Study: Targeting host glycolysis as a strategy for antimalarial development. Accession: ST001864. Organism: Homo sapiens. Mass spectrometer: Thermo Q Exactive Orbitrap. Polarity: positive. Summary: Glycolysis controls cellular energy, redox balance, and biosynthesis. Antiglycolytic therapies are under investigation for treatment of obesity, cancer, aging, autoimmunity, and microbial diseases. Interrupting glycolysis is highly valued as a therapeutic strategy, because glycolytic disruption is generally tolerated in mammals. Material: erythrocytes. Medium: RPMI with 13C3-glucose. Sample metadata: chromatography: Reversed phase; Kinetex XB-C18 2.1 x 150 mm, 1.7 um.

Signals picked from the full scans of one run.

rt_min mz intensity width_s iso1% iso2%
1.46 225.951 1.1e5 6 - -
1.47 340.872 1.4e5 6 - -
1.47 292.959 9.8e4 9 - -
1.48 353.929 1.3e5 7 - -
1.49 251.186 7.4e4 9 - -
1.52 107.999 2.4e5 7 - -
1.53 237.960 2.5e5 6 - -
1.53 221.949 2.2e5 5 - -
1.53 245.079 8.7e4 7 - -
1.54 180.947 2.7e5 11 - -
1.54 127.495 2.1e5 7 - -
1.54 275.915 8.1e4 11 - -
1.54 164.970 7.0e4 8 - -
1.55 225.939 1.8e5 11 - -
1.55 340.871 1.6e5 5 - -
1.55 154.967 7.1e4 9 - -
1.56 177.949 1.7e5 3 - -
1.56 117.935 9.5e4 9 - -
1.57 198.957 1.7e5 8 - -
1.57 253.991 9.3e4 8 - -
1.57 164.071 7.0e4 5 - -
1.57 175.108 5.1e4 8 - -
1.58 196.953 1.2e5 11 - -
1.58 157.170 5.1e4 5 - -
1.60 217.180 1.7e5 4 - -
1.61 147.044 2.8e5 3 - -
1.61 200.972 2.1e5 3 - -
1.61 173.079 1.8e5 8 - -
1.61 122.060 1.6e5 10 - -
1.61 201.008 1.5e5 6 - -
1.61 349.054 1.5e5 10 - -
1.61 239.162 7.5e4 8 - -
1.61 154.947 7.2e4 6 - -
1.62 221.973 2.7e5 18 - -
1.62 195.175 1.8e5 3 - -
1.62 223.968 1.5e5 3 - -
1.62 210.116 1.4e5 6 - -
1.62 238.928 1.3e5 9 - -
1.62 140.951 1.3e5 5 - -
1.62 119.050 6.6e4 3 - -
1.62 170.097 6.6e4 10 - -
1.63 118.006 1.7e5 4 - -
1.63 239.975 1.5e5 8 - -
1.64 350.102 1.9e5 3 - -
1.64 169.097 1.1e5 5 - -
1.64 258.887 1.1e5 6 - -
1.64 130.065 5.5e4 5 - -
1.65 163.940 2.5e5 11 - -
1.65 182.528 1.3e5 4 - -
1.65 108.045 5.8e4 7 - -
1.66 76.022 2.7e5 7 - -
1.66 173.523 1.6e5 7 - -
1.66 168.077 5.0e4 6 - -
1.66 115.040 4.5e4 5 - -
1.67 158.118 4.7e4 3 - -
1.68 354.097 2.4e5 5 - -
1.68 637.157 1.1e5 3 - -
1.68 327.064 6.9e4 7 - -
1.68 186.131 6.3e4 7 - -
1.69 290.080 3.0e5 5 - -
1.69 653.122 1.8e5 4 - -
1.69 364.011 1.8e5 6 - -
1.69 445.120 5.2e4 4 - -
1.69 149.133 4.8e4 4 - -
1.70 142.032 2.8e5 6 - -
1.70 340.081 2.7e5 5 - -
1.70 79.040 2.5e5 8 - -
1.70 424.052 2.1e5 7 - -
1.70 161.092 2.0e5 5 - -
1.70 324.413 1.9e5 6 - -
1.70 116.017 1.5e5 4 - -
1.70 68.352 1.4e5 4 - -
1.70 146.118 6.7e4 9 - -
1.70 251.186 6.2e4 9 - -
1.70 671.093 5.8e4 5 - -
1.70 124.076 4.4e4 5 - -
1.71 165.938 2.2e5 7 - -
1.71 362.011 1.3e5 4 - -
1.71 458.979 7.0e4 4 - -
1.72 245.059 2.9e5 6 - -
1.72 122.060 2.4e5 6 - -
1.72 207.000 1.3e5 5 - -
1.72 119.090 6.2e4 6 - -
1.74 205.987 2.5e5 8 - -
1.74 251.993 2.0e5 3 - -
1.74 151.977 1.5e5 4 - -
1.74 211.962 1.5e5 6 - -
1.74 103.521 1.4e5 8 - -
1.74 181.044 1.3e5 4 - -
1.74 106.024 1.3e5 7 - -
1.74 229.143 1.1e5 6 - -
1.75 126.956 2.0e5 63 - -
1.75 192.160 1.3e5 5 - -
1.75 189.956 1.2e5 6 - -
1.75 219.018 1.2e5 4 - -
1.75 166.946 1.0e5 5 - -
1.75 137.071 5.1e4 6 - -
1.76 122.060 2.3e5 5 - -
1.76 133.966 1.9e5 4 - -
1.76 229.012 1.6e5 7 - -
